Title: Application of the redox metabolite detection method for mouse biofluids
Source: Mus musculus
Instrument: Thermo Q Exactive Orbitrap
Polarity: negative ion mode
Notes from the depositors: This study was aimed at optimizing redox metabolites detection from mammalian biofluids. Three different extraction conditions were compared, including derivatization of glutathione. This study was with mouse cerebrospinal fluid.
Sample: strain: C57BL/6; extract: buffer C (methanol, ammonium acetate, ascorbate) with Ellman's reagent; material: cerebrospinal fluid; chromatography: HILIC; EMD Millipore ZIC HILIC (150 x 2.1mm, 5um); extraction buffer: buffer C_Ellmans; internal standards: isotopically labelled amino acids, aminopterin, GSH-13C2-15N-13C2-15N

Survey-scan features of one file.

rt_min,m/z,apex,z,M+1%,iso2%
11.09,347.027,5.5e4,-,-,-
11.12,99.009,2.2e5,-,-,-
11.16,338.075,1.1e5,-,-,-
11.19,118.999,4.2e5,-,-,-
11.19,220.047,1.1e5,-,-,-
11.19,197.997,1.1e5,-,-,-
11.21,517.999,1.1e5,-,-,-
11.21,394.988,9.4e4,-,-,-
11.23,91.022,8.6e5,-,-,-
11.27,123.999,2.5e5,-,-,-
11.27,130.015,5.8e4,-,-,-
11.30,118.999,6.8e5,-,-,-
11.30,458.904,3.9e5,-,-,-
11.30,426.940,3.1e5,-,-,-
11.30,571.001,1.8e5,-,-,-
11.30,88.004,1.4e5,-,-,-
11.30,149.010,7.7e4,-,-,-
11.30,394.933,5.5e4,-,-,-
11.30,365.995,5.2e4,-,-,-
11.30,362.995,5.0e4,-,-,-
11.38,228.933,6.2e4,-,-,-
11.41,197.997,3.0e5,-,-,-
11.41,790.945,2.6e5,-,-,-
11.41,138.987,1.1e5,-,-,-
11.41,351.059,9.2e4,-,-,-
11.41,188.940,7.4e4,-,-,-
11.41,359.075,6.3e4,-,-,-
11.41,229.987,6.1e4,-,-,-
11.41,140.979,5.7e4,-,-,-
11.41,232.926,5.1e4,-,-,-
11.43,257.982,5.4e5,1,12,29
11.43,571.000,1.3e5,1,33,-
11.43,260.994,1.2e5,-,-,-
11.43,416.949,9.6e4,1,20,-
11.43,350.977,7.2e4,-,-,-
11.43,276.988,7.0e4,-,-,-
11.45,162.961,5.4e4,-,-,-
11.47,222.916,7.2e4,-,-,-
11.49,91.022,8.5e5,1,3,3
11.49,110.025,1.9e5,-,-,-
11.49,380.049,1.1e5,1,18,-
11.52,185.987,9.1e4,-,-,-
11.56,257.982,5.1e5,-,-,-
11.56,265.021,3.6e5,-,-,-
11.56,396.972,2.0e5,-,-,-
11.56,110.970,1.8e5,-,-,-
11.56,278.999,7.2e4,-,-,-
11.56,276.988,6.2e4,-,-,-
11.60,216.935,6.3e4,-,-,-
11.60,184.938,6.0e4,-,-,-
11.60,244.930,5.6e4,-,-,-
11.60,221.031,5.2e4,-,-,-
11.63,165.041,6.5e5,1,6,-
11.63,150.963,1.4e5,-,-,-
11.63,90.993,5.8e4,-,-,-
11.63,238.913,5.2e4,-,-,-
11.67,220.940,7.0e5,-,-,-
11.67,200.966,4.8e5,-,-,-
11.67,210.973,4.7e5,-,-,-
11.67,110.970,3.8e5,-,-,-
11.67,105.019,1.9e5,-,-,-
11.67,89.992,1.4e5,-,-,-
11.67,128.968,1.1e5,-,-,-
11.67,144.946,1.1e5,-,-,-
11.67,289.949,1.0e5,1,17,-
11.67,312.943,8.9e4,-,-,-
11.67,269.943,7.5e4,-,-,-
11.67,202.942,6.3e4,-,-,-
11.67,222.935,6.2e4,-,-,-
11.67,132.995,5.7e4,-,-,-
11.71,201.052,4.2e5,1,6,-
11.71,270.939,2.8e5,-,-,-
11.71,138.020,2.4e5,-,-,-
11.71,287.954,2.3e5,-,-,-
11.71,366.928,1.9e5,1,20,11
11.71,209.976,1.4e5,-,-,-
11.71,185.969,1.3e5,-,-,-
11.71,281.016,1.1e5,-,-,-
11.71,254.982,1.1e5,-,-,-
11.71,273.006,9.1e4,-,-,-
11.71,198.955,8.9e4,-,-,-
11.71,290.947,7.7e4,-,-,-
11.71,298.917,7.7e4,-,-,-
11.71,348.917,7.2e4,-,-,-
11.71,364.053,5.0e4,-,-,-
11.73,582.981,3.1e5,1,21,14
11.74,204.999,4.0e5,1,7,-
11.74,208.938,7.4e4,-,-,-
11.78,135.971,5.8e5,-,-,-
11.80,617.156,1.4e5,-,-,-
11.82,118.942,3.6e5,-,-,-
11.82,313.005,1.6e5,-,-,-
11.82,116.983,1.1e5,-,-,-
11.82,396.971,9.5e4,-,-,-
11.82,570.999,5.5e4,-,-,-
11.85,142.015,3.6e5,-,-,-
11.85,155.018,8.7e4,-,-,-
11.85,308.073,8.3e4,-,-,-
11.85,219.015,7.7e4,-,-,-
11.85,152.918,7.1e4,-,-,-
11.87,272.042,7.5e4,-,-,-
11.89,216.910,2.4e5,-,-,-
11.89,124.017,2.2e5,-,-,-
11.89,123.009,8.1e4,-,-,-
11.89,194.928,7.7e4,-,-,-
11.89,238.892,6.4e4,-,-,-
11.89,98.956,5.9e4,-,-,-
11.92,186.005,7.8e5,1,9,-
11.92,129.020,6.8e5,-,-,-
11.92,216.015,3.1e5,1,7,-
11.92,158.935,1.3e5,-,-,-
11.92,548.992,9.9e4,-,-,-
11.92,125.025,9.3e4,-,-,-
11.92,224.907,7.2e4,-,-,-
11.96,503.982,1.6e5,1,20,13
11.96,362.085,1.0e5,-,-,-
11.96,169.015,7.5e4,-,-,-
12.00,106.996,5.0e5,-,-,-
12.03,166.055,7.0e4,-,-,-
12.05,474.898,6.3e4,-,-,-
12.11,106.996,7.9e5,1,6,-
12.11,197.975,1.5e5,-,-,-
12.11,155.108,5.0e4,-,-,-
12.13,325.933,5.4e4,-,-,-
12.14,122.991,2.8e5,1,6,21
12.14,219.969,2.6e5,-,-,-
12.14,117.020,2.0e5,-,-,-
12.14,259.961,1.2e5,-,-,-
12.14,135.986,5.3e4,-,-,-
12.18,91.022,9.2e5,-,-,-
12.18,143.108,5.8e5,-,-,-
12.18,123.999,5.8e5,1,7,6
12.18,108.004,3.6e5,1,7,-
12.18,383.986,3.2e5,-,-,-
12.18,459.907,7.4e4,-,-,-
12.22,151.994,3.0e5,1,8,16
12.22,198.986,2.6e5,-,-,-
12.22,460.901,2.2e5,1,18,8
12.22,107.992,8.8e4,-,-,-
12.22,138.986,5.3e4,-,-,-
12.24,306.986,4.7e5,1,13,8
12.24,426.938,1.9e5,-,-,-
12.24,351.058,1.7e5,-,-,-
12.24,570.999,1.5e5,-,-,-
12.24,257.982,1.5e5,1,12,11
12.24,332.063,8.6e4,-,-,-
12.24,367.053,5.8e4,-,-,-
12.24,259.985,5.7e4,-,-,-
12.24,260.993,5.2e4,-,-,-
12.31,382.966,1.9e5,-,-,-
12.33,143.108,5.8e5,-,-,-
12.33,384.990,5.8e4,-,-,-
12.36,129.020,6.8e5,-,-,-
12.40,319.032,1.2e5,-,-,-
12.47,91.022,7.4e5,-,-,-
12.51,135.971,5.4e5,-,-,-
12.62,169.992,6.8e5,-,-,-
12.62,426.938,6.0e5,1,14,9
12.62,259.985,6.0e5,-,-,-
12.62,570.999,5.7e5,-,-,-
12.62,152.989,4.9e5,-,-,-
12.62,351.058,3.7e5,-,-,-
12.62,138.986,3.4e5,-,-,-
12.62,116.983,2.9e5,-,-,-
12.62,260.993,2.8e5,-,-,-
12.62,229.987,2.3e5,-,-,-
12.62,90.972,2.3e5,-,-,-
12.62,100.986,2.2e5,-,-,-
12.62,332.063,1.8e5,-,-,-
12.62,350.976,1.8e5,-,-,-
12.62,321.986,1.7e5,-,-,-
12.62,364.992,1.6e5,1,36,-
12.62,172.026,1.6e5,-,-,-
12.62,278.999,1.5e5,-,-,-
12.62,197.007,1.4e5,-,-,-
12.62,110.991,1.4e5,-,-,-
12.62,275.014,1.3e5,-,-,-
12.62,416.948,1.2e5,-,-,-
12.62,362.994,9.4e4,-,-,-
12.62,277.996,9.0e4,-,-,-
12.62,367.053,8.8e4,-,-,-
12.62,392.049,8.6e4,-,-,-
12.62,410.961,8.3e4,-,-,-
12.62,398.958,8.3e4,-,-,-
12.62,246.930,7.5e4,-,-,-
12.62,365.976,7.5e4,-,-,-
12.62,185.969,6.6e4,-,-,-
12.62,174.017,6.0e4,-,-,-
12.62,136.041,6.0e4,-,-,-
12.62,185.082,5.6e4,-,-,-
12.65,91.022,8.2e5,1,3,-
12.65,216.015,5.9e5,1,11,-
12.65,129.020,5.3e5,-,-,-
12.65,74.994,6.9e4,-,-,-
12.69,312.037,6.3e4,-,-,-
12.73,229.959,1.8e5,1,11,-
12.73,96.978,7.9e4,-,-,-
12.76,111.009,2.2e5,-,-,-
12.80,135.971,9.5e5,-,-,-
12.80,91.022,8.2e5,-,-,-
12.80,135.030,7.9e5,1,4,6
12.80,426.938,7.1e5,1,13,-
12.80,570.999,6.5e5,-,-,-
12.80,145.014,4.6e5,-,-,-
12.80,351.058,4.4e5,-,-,-
12.80,152.989,4.3e5,-,-,-
12.80,332.063,3.1e5,-,-,-
12.80,128.035,3.0e5,-,-,-
12.80,260.993,2.9e5,-,-,-
12.80,138.986,2.8e5,-,-,-
12.80,362.994,2.5e5,-,-,-
12.80,364.991,2.2e5,-,-,-
12.80,138.020,2.1e5,-,-,-
12.80,88.988,2.0e5,-,-,-
12.80,275.013,1.9e5,-,-,-
12.80,367.052,1.9e5,-,-,-
12.80,278.999,1.5e5,-,-,-
12.80,350.976,1.3e5,-,-,-
12.80,416.948,1.3e5,-,-,-
12.80,295.885,1.1e5,-,-,-
12.80,123.999,1.0e5,-,-,-
12.80,365.993,9.4e4,-,-,-
12.80,410.960,8.6e4,-,-,-
12.80,297.883,8.4e4,-,-,-
12.80,253.002,8.2e4,-,-,-
12.80,166.055,8.0e4,-,-,-
12.80,197.996,5.6e4,-,-,-
12.80,163.025,5.3e4,-,-,-
12.80,365.976,5.2e4,-,-,-
12.80,361.042,4.9e4,-,-,-
12.84,200.009,6.4e4,-,-,-
12.87,121.030,3.1e5,-,-,-
12.91,115.077,3.8e5,-,-,-
12.91,89.025,3.2e5,-,-,-
12.91,143.976,1.5e5,-,-,-
12.91,185.155,5.8e4,-,-,-
12.93,347.026,1.8e5,1,14,-
12.95,257.982,3.6e5,-,-,-
12.95,110.025,1.7e5,-,-,-
12.95,396.971,1.5e5,-,-,-
12.95,259.985,1.0e5,-,-,-
12.95,570.999,8.7e4,-,-,-
12.95,308.982,8.1e4,-,-,-
12.95,96.978,7.6e4,-,-,-
12.95,155.000,5.6e4,-,-,-
12.98,189.004,7.3e5,-,-,-
12.98,187.966,3.6e5,-,-,-
12.98,199.008,3.5e5,-,-,-
13.06,570.999,4.3e5,-,-,-
13.06,426.938,3.9e5,1,16,-
13.06,259.985,3.7e5,-,-,-
13.06,351.058,2.7e5,-,-,-
13.06,359.043,2.5e5,1,15,-
13.06,260.993,1.8e5,-,-,-
13.06,175.033,1.5e5,-,-,-
13.06,332.063,1.2e5,1,21,-
13.06,321.986,1.2e5,-,-,-
13.06,350.976,1.2e5,-,-,-
13.06,275.014,1.1e5,-,-,-
13.06,416.948,1.0e5,-,-,-
13.06,278.999,9.4e4,-,-,-
13.06,175.032,9.3e4,-,-,-
13.06,175.017,9.3e4,-,-,-
13.06,362.994,9.3e4,-,-,-
13.06,364.992,9.2e4,-,-,-
13.06,367.052,6.5e4,-,-,-
13.06,175.015,6.2e4,-,-,-
13.06,253.002,6.1e4,-,-,-
13.06,358.047,5.6e4,-,-,-
13.13,169.992,8.3e5,-,-,-
13.13,138.986,4.2e5,-,-,-
13.13,152.989,3.9e5,-,-,-
13.13,260.993,3.4e5,1,16,-
13.13,276.988,2.5e5,-,-,-
13.13,229.987,2.4e5,-,-,-
13.13,321.986,2.1e5,-,-,-
13.13,350.976,1.9e5,-,-,-
13.13,416.948,1.9e5,1,18,-
13.13,364.992,1.7e5,1,33,-
13.13,110.991,1.6e5,-,-,-
13.13,155.993,1.6e5,-,-,-
13.13,277.996,1.5e5,-,-,-
13.13,261.981,7.7e4,-,-,-
13.13,365.976,6.6e4,-,-,-
13.13,275.980,6.5e4,-,-,-
13.13,275.014,5.8e4,-,-,-
13.16,570.999,4.0e5,1,29,-
13.16,426.938,2.6e5,1,13,13
13.16,394.987,2.6e5,-,-,-
13.16,351.058,2.1e5,-,-,-
13.16,359.043,1.5e5,-,-,-
13.16,175.018,9.5e4,-,-,-
13.16,332.063,8.5e4,-,-,-
13.16,362.994,7.0e4,-,-,-
13.16,367.053,6.5e4,-,-,-
13.16,373.040,6.4e4,-,-,-
13.16,593.979,5.4e4,1,53,-
13.27,339.200,1.7e5,1,17,-
13.31,129.019,3.7e5,-,-,-
13.31,90.971,2.3e5,-,-,-
13.31,140.966,6.5e4,-,-,-
13.31,204.914,5.8e4,-,-,-
13.31,155.000,5.7e4,-,-,-
13.33,503.982,1.2e5,-,-,-
13.35,306.986,1.0e6,-,-,-
13.35,351.057,3.6e5,1,11,-
13.35,359.043,2.7e5,-,-,-
13.35,177.029,2.3e5,-,-,-
13.35,570.998,2.3e5,1,22,-
13.35,426.938,2.3e5,1,16,11
13.35,175.033,1.5e5,-,-,-
13.35,332.063,1.4e5,-,-,-
13.35,260.993,1.1e5,-,-,-
13.35,259.985,9.8e4,-,-,-
13.35,278.999,8.0e4,-,-,-
13.35,373.040,7.4e4,-,-,-
13.35,308.981,7.4e4,-,-,-
13.35,123.902,6.6e4,-,-,-
13.35,275.013,6.6e4,-,-,-
13.35,362.994,6.4e4,-,-,-
13.35,258.985,5.9e4,-,-,-
13.38,249.150,7.0e4,-,-,-
13.42,156.943,1.9e5,-,-,-
13.42,258.921,5.3e4,-,-,-
13.49,138.986,1.0e6,-,-,-
13.49,426.938,9.9e5,1,11,-
13.49,91.022,9.2e5,-,-,-
13.49,260.993,8.9e5,-,-,-
13.49,276.988,8.0e5,-,-,-
13.49,135.971,7.4e5,-,-,-
13.49,135.030,6.3e5,-,-,-
13.49,229.987,6.2e5,-,-,-
13.49,321.985,5.8e5,-,-,-
13.49,350.976,4.6e5,-,-,-
13.49,364.992,4.6e5,-,-,-
13.49,110.991,4.1e5,-,-,-
13.49,138.020,3.5e5,-,-,-
13.49,416.948,3.1e5,-,-,-
13.49,275.013,2.7e5,-,-,-
13.49,128.035,2.5e5,-,-,-
13.49,351.058,2.5e5,-,-,-
13.49,362.994,2.3e5,-,-,-
13.49,332.063,2.2e5,-,-,-
13.49,365.993,1.9e5,-,-,-
13.49,410.960,1.8e5,-,-,-
13.49,278.999,1.7e5,-,-,-
13.49,122.968,1.7e5,-,-,-
13.49,365.976,1.6e5,-,-,-
13.49,99.009,1.6e5,-,-,-
13.49,398.956,1.2e5,-,-,-
13.49,166.054,1.1e5,-,-,-
13.49,88.988,1.1e5,-,-,-
13.49,343.968,9.7e4,-,-,-
13.49,294.904,6.4e4,-,-,-
13.49,593.979,6.0e4,-,-,-
13.49,381.982,5.7e4,-,-,-
13.49,226.018,5.5e4,-,-,-
13.49,302.052,5.4e4,-,-,-
13.49,131.071,5.2e4,-,-,-
13.49,504.985,5.0e4,-,-,-
13.49,181.992,5.0e4,-,-,-
13.51,367.052,5.4e4,-,-,-
13.53,143.108,5.1e5,-,-,-
13.53,89.024,3.0e5,-,-,-
13.53,345.058,2.1e5,1,11,-
13.60,232.925,7.4e4,-,-,-
13.60,562.972,7.2e4,1,33,-
13.62,259.984,4.4e5,-,-,-
13.62,570.998,3.2e5,1,23,-
13.62,260.993,2.7e5,-,-,-
13.62,426.937,2.5e5,1,17,-
13.62,276.987,1.7e5,-,-,-
13.62,321.985,1.2e5,-,-,-
13.62,350.976,8.5e4,-,-,-
13.62,229.986,8.0e4,-,-,-
13.62,365.993,6.4e4,-,-,-
13.62,275.013,6.2e4,-,-,-
13.62,398.956,5.9e4,-,-,-
13.68,172.958,4.7e5,-,-,-
13.68,222.915,1.6e5,-,-,-
13.68,396.971,1.4e5,-,-,-
13.75,169.992,1.0e6,-,-,-
13.75,152.989,6.9e5,-,-,-
13.75,570.999,6.3e5,1,27,6
13.75,138.986,5.1e5,-,-,-
13.75,426.938,4.8e5,1,16,12
13.75,260.993,4.7e5,1,11,10
13.75,229.987,3.3e5,-,-,-
13.75,321.986,3.3e5,-,-,-
13.75,276.988,3.2e5,-,-,-
13.75,364.992,2.7e5,1,35,-
13.75,359.044,2.4e5,-,-,-
13.75,110.991,2.3e5,-,-,-
13.75,350.976,2.2e5,1,23,-
13.75,416.948,2.0e5,1,19,-
13.75,277.996,1.5e5,-,-,-
13.75,275.014,1.2e5,-,-,-
13.75,362.994,1.1e5,-,-,-
13.75,365.976,1.1e5,-,-,-
13.75,278.999,1.0e5,-,-,-
